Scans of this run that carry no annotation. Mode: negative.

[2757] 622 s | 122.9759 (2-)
122.9759 1.00
79.9571 0.64
94.9808 0.56
64.9698 0.02
91.6320 0.01
59.0133 0.01

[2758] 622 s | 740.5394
168.0433 1.00
78.9588 0.63
688.5511 0.25
169.0466 0.13
690.5576 0.04
170.0476 0.02

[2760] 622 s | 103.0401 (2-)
73.0292 1.00
103.0401 0.25
59.0133 0.05

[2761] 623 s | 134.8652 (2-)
134.8656 1.00
99.9258 0.02

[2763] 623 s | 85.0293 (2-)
85.0293 1.00
65.7945 0.01
81.4448 0.01
104.9865 0.01
87.3208 0.01
52.8470 0.01
56.2244 0.01
63.1209 0.01

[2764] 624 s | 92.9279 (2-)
92.9280 1.00
93.0345 0.28

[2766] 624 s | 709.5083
168.0433 1.00
78.9588 0.53
659.5151 0.26

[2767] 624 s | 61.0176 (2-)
61.0176 1.00

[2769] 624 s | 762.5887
168.0433 1.00
78.9588 0.68
688.5512 0.19
169.0466 0.10
152.9960 0.06
59.0133 0.05
283.2646 0.04
255.2332 0.02
284.2675 0.02
256.2364 0.02

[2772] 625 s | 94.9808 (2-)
94.9808 1.00
79.9571 0.33
76.9697 0.02

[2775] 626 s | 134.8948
134.8948 1.00
99.9258 0.01

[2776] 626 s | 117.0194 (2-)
73.0292 1.00
117.0194 0.32
99.0088 0.09
99.9258 0.06

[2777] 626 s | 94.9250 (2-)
94.9251 1.00
79.9571 0.57
76.9697 0.03

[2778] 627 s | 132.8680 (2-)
132.8680 1.00
75.0085 0.01
115.0038 0.01

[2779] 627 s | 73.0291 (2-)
73.0292 1.00
55.0184 0.07
65.7800 0.01

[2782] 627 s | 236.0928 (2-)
88.0403 1.00
236.0934 0.30
91.0552 0.14
147.0453 0.07
164.0720 0.07

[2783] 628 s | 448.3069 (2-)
448.3073 1.00
74.0244 0.45
386.3059 0.03
210.0378 0.03
253.2176 0.02

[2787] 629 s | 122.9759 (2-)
122.9759 1.00
79.9571 0.63
94.9808 0.53
64.9697 0.03

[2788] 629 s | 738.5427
168.0433 1.00
78.9588 0.61
688.5513 0.26
169.0466 0.11

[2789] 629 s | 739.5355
168.0433 1.00
78.9588 0.58
687.5480 0.21
689.5546 0.06
169.0466 0.04

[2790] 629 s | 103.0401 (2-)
73.0292 1.00
103.0401 0.39
59.0133 0.31
57.0340 0.08

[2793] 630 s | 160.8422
160.8423 1.00
116.9286 0.02
80.9650 0.01
118.9274 0.01

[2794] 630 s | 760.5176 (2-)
283.2644 1.00
152.9960 0.93
255.2331 0.83
78.9588 0.50
281.2488 0.40
253.2175 0.37
96.9697 0.08
391.2253 0.03
437.2668 0.03
419.2574 0.03
134.9855 0.02
67.1758 0.02

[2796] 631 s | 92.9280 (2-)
92.9280 1.00
93.0345 0.21

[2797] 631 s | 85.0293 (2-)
85.0293 1.00
91.6332 0.01
57.3370 0.01
51.6853 0.01
68.2693 0.01
91.8852 0.01
71.9861 0.01
70.5294 0.01
52.2788 0.01
51.5471 0.01

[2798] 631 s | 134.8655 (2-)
134.8656 1.00
99.9258 0.02

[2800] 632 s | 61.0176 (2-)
61.0176 1.00

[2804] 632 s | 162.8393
162.8388 1.00
119.0503 0.05
124.9315 0.01
116.1311 0.01
102.8888 0.01
113.9328 0.01
91.8943 0.01
137.9326 0.01
104.0232 0.01

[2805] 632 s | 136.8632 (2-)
136.8630 1.00
93.0346 0.04
99.9258 0.02
79.9570 0.01

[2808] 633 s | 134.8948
134.8948 1.00
99.9258 0.01

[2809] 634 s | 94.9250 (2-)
94.9251 1.00
79.9571 0.56
76.9698 0.03

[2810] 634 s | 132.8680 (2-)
132.8680 1.00
75.0084 0.01
63.5701 0.01

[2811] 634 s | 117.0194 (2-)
73.0291 1.00
117.0194 0.32
99.0088 0.10
99.9258 0.06

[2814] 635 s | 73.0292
73.0292 1.00
55.0184 0.04
69.9748 0.01

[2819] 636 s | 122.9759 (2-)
122.9759 1.00
79.9571 0.64
94.9808 0.55
64.9698 0.02
59.0133 0.01

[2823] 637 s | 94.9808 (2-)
94.9808 1.00
79.9571 0.31
91.6343 0.02
76.9697 0.02
91.6310 0.01

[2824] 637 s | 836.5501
283.2644 1.00
152.9960 0.59
78.9588 0.32
329.2490 0.14
284.2677 0.10
96.9696 0.05
285.2719 0.03
281.2488 0.02
437.2682 0.02

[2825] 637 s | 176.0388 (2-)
98.0612 1.00
176.0387 0.06
132.0123 0.04
192.0317 0.03
183.7930 0.03
173.1766 0.03
166.7610 0.03
82.1331 0.03
73.4628 0.03
173.5297 0.02
112.8289 0.02
116.5288 0.02
122.5790 0.02
61.6923 0.02
97.2281 0.02
55.5739 0.02

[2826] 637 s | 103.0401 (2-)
103.0401 1.00
57.0340 0.74
73.0292 0.56
59.0133 0.54
85.0293 0.24
101.0245 0.09
91.6326 0.02
95.3403 0.02
99.1623 0.02
118.4442 0.02
94.9788 0.02

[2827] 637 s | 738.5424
168.0433 1.00
78.9588 0.65
688.5510 0.25
169.0467 0.12

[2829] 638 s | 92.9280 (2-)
92.9280 1.00
93.0345 0.28

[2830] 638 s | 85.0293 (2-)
85.0293 1.00
91.6320 0.10
78.1942 0.01
69.0895 0.01
69.9729 0.01
82.9134 0.01
69.0654 0.01
100.2160 0.01
62.9096 0.01
52.3041 0.01
57.3318 0.01
100.8317 0.01
52.6103 0.01

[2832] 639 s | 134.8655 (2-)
134.8656 1.00
99.9258 0.02
91.6335 0.02

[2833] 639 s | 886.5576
241.0121 1.00
283.2645 0.90
303.2332 0.55
284.2678 0.54
152.9960 0.49
78.9588 0.47
304.2366 0.39
223.0015 0.22
281.2488 0.22
305.2492 0.17
242.0155 0.17
96.9696 0.15
282.2521 0.13
259.0225 0.12
306.2522 0.12
297.0383 0.08
315.0489 0.07
259.2432 0.06

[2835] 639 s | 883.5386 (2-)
281.2488 1.00
241.0121 0.66
303.2332 0.60
152.9960 0.29
78.9588 0.28
223.0015 0.14
96.9696 0.09
259.0225 0.08
259.2432 0.07
297.0385 0.05
315.0489 0.05
417.2416 0.04
579.2947 0.03
205.1963 0.02

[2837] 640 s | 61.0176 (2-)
61.0176 1.00

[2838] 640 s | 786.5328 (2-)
281.2487 1.00
152.9960 0.64
283.2644 0.45
78.9588 0.36
279.2331 0.14
96.9696 0.06
417.2415 0.03
435.2518 0.03

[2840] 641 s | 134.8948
134.8948 1.00
99.9258 0.01

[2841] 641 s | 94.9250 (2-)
94.9251 1.00
79.9571 0.77
91.6330 0.08
76.9698 0.04

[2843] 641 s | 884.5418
281.2488 1.00
241.0121 0.95
282.2521 0.60
303.2332 0.58
78.9588 0.49
152.9960 0.47
304.2366 0.40
223.0015 0.19
96.9696 0.14
242.0155 0.12
259.0225 0.11
283.2644 0.09
259.2431 0.08
297.0383 0.08
315.0489 0.07
260.2467 0.05
417.2419 0.03
224.0048 0.03

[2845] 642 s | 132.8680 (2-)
132.8680 1.00
75.0084 0.01

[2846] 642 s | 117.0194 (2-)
73.0292 1.00
117.0195 0.34
99.0088 0.11
99.9259 0.05

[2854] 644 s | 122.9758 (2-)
122.9759 1.00
79.9571 0.65
94.9808 0.57
64.9698 0.02

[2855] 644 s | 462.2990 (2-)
196.0382 1.00
78.9588 0.80
140.0120 0.75
265.2537 0.52
462.2992 0.45
401.2467 0.11
152.9960 0.09
122.0013 0.03

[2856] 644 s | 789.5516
283.2644 1.00
152.9960 0.85
284.2678 0.73
78.9588 0.52
281.2488 0.34
282.2522 0.27
96.9696 0.08
153.9993 0.07
168.0432 0.03
419.2572 0.03
420.2604 0.03
438.2711 0.02
437.2682 0.02

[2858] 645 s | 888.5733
241.0121 1.00
283.2645 0.94
305.2492 0.76
284.2679 0.66
306.2523 0.55
152.9960 0.50
78.9588 0.48
223.0015 0.22
242.0155 0.20
96.9696 0.14
281.2487 0.13
307.2650 0.11
259.0225 0.11
297.0384 0.10
282.2522 0.08
304.2366 0.08
308.2678 0.08
285.2709 0.07

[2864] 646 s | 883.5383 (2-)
281.2487 1.00
241.0121 0.73
303.2332 0.60
152.9960 0.34
78.9588 0.30
223.0015 0.14
255.2331 0.12
96.9696 0.10
259.0225 0.08
297.0384 0.07
259.2430 0.07
329.2489 0.06
315.0489 0.05
283.2643 0.04
417.2412 0.04
579.2955 0.04
301.2178 0.02

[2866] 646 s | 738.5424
168.0433 1.00
78.9588 0.61
688.5511 0.26
169.0466 0.11

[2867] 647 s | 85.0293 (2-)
85.0293 1.00
91.6323 0.05
91.6348 0.01
63.2156 0.01
91.5065 0.01
69.2755 0.01
53.3660 0.01
64.0748 0.01
73.8093 0.01
55.0183 0.01
69.5959 0.01
70.1688 0.01
54.1846 0.01
55.4992 0.01
51.9487 0.01
58.0938 0.01
50.9868 0.01
52.1907 0.01

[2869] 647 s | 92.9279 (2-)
92.9280 1.00
106.7284 0.01
62.7904 0.01
56.2385 0.01
67.2620 0.01
81.8996 0.01
81.4521 0.01
61.8653 0.01
66.8934 0.01
60.7501 0.01

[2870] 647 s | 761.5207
168.0433 1.00
78.9588 0.94
152.9960 0.59
283.2644 0.37
255.2330 0.32
284.2678 0.29
256.2364 0.20
687.5479 0.20
253.2174 0.15
281.2487 0.14
282.2521 0.11
254.2208 0.09
96.9696 0.07
59.0133 0.05
153.9993 0.05

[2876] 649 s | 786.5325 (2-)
281.2487 1.00
152.9960 0.80
283.2643 0.71
78.9588 0.43
279.2330 0.22
96.9696 0.07
417.2418 0.02
419.2571 0.02

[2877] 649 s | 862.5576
281.2487 1.00
282.2521 0.66
241.0120 0.52
152.9960 0.25
78.9588 0.22
223.0014 0.12
242.0155 0.08
279.2332 0.07
96.9696 0.07
283.2645 0.06
297.0382 0.05
259.0224 0.05
280.2365 0.04
284.2678 0.04
417.2416 0.03
315.0488 0.03
580.2987 0.03
418.2449 0.02

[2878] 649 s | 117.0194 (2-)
73.0291 1.00
117.0194 0.31
99.0088 0.10
99.9259 0.04

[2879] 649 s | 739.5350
168.0433 1.00
78.9588 0.56
687.5479 0.19
689.5545 0.06
169.0466 0.04

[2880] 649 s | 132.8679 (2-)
132.8680 1.00
75.0084 0.01
63.5711 0.01
115.0039 0.01

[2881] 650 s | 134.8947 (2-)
134.8947 1.00
99.9258 0.01

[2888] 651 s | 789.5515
283.2643 1.00
152.9960 0.85
284.2677 0.71
78.9588 0.53
281.2487 0.34
282.2520 0.24
96.9696 0.09
153.9993 0.07
419.2568 0.03
420.2605 0.03
438.2711 0.02
437.2677 0.02

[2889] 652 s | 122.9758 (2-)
122.9759 1.00
79.9571 0.62
94.9808 0.54
64.9698 0.03

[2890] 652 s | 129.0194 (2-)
85.0293 1.00
129.0195 0.10
59.0133 0.02

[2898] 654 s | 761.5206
152.9960 1.00
78.9588 0.91
283.2644 0.60
168.0433 0.57
255.2331 0.52
284.2678 0.48
256.2365 0.36
281.2487 0.24
253.2174 0.21
282.2521 0.19
254.2208 0.14
687.5481 0.12
96.9696 0.11
153.9993 0.08
59.0133 0.03
171.0066 0.02
438.2719 0.02

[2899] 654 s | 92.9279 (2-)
92.9280 1.00
103.7052 0.01
61.3086 0.01

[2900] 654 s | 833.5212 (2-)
281.2487 1.00
253.2174 0.96
241.0120 0.72
152.9960 0.34
78.9588 0.29
279.2331 0.23
255.2331 0.20
223.0014 0.17
96.9696 0.09
297.0382 0.08
259.0224 0.07
417.2419 0.05
315.0487 0.04
579.2950 0.04
833.5231 0.02

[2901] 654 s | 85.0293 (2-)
85.0293 1.00
70.0888 0.01
63.2343 0.01
83.3480 0.01
74.8937 0.01
59.1053 0.01
94.0679 0.01
72.7221 0.01
78.1786 0.01
67.9829 0.01
51.5312 0.01
58.8021 0.01

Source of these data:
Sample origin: Mus musculus
Acquired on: Thermo Exactive Plus Orbitrap
Study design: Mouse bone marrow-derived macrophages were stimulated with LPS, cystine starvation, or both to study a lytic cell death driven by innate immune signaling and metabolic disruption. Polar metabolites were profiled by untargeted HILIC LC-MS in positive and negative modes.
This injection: time: 9 h; genotype: wild type; material: bone marrow-derived macrophages; method: HILIC, negative mode; treatment: medium control (no LPS, complete medium)
Data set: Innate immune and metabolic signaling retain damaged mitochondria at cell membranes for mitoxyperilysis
